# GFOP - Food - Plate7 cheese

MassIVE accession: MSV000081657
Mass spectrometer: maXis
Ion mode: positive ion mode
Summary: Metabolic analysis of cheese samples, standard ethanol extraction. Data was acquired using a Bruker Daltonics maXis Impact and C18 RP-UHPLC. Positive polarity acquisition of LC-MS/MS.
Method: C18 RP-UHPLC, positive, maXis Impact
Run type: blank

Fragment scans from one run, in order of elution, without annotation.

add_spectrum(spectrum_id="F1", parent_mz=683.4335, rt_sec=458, m_z=[622.023, 683.433], relInt=[92, 999])

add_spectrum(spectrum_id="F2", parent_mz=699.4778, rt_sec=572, m_z=[699.476, 699.894], relInt=[999, 46])

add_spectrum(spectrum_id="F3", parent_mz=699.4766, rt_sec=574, m_z=[384.326, 385.333, 699.475], relInt=[76, 59, 999])

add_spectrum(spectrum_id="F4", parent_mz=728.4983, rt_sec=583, m_z=[447.302, 728.497], relInt=[38, 999])

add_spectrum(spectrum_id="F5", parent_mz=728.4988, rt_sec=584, m_z=[727.499, 728.496, 728.998], relInt=[51, 999, 773])

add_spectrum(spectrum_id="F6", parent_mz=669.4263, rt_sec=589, m_z=[622.029, 646.430, 667.394, 669.432], relInt=[96, 95, 94, 999])

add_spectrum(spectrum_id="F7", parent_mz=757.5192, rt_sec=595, m_z=[117.089, 186.124, 447.294, 679.463, 755.445, 757.518], relInt=[24, 23, 49, 39, 41, 999])

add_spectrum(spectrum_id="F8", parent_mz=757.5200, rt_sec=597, m_z=[184.073, 284.818, 389.262, 563.361, 755.459, 757.516], relInt=[36, 31, 23, 23, 41, 999])

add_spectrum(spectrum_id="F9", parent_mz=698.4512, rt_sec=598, m_z=[87.045, 675.455, 675.939, 698.448], relInt=[42, 70, 42, 999])

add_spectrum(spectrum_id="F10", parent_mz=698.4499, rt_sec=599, m_z=[675.955, 698.448], relInt=[53, 999])

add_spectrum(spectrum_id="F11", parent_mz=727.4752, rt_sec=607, m_z=[591.372, 704.483, 704.967, 727.472], relInt=[58, 46, 49, 999])

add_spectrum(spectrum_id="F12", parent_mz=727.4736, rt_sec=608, m_z=[87.043, 475.286, 533.324, 704.479, 704.962, 727.471], relInt=[26, 26, 32, 38, 43, 999])
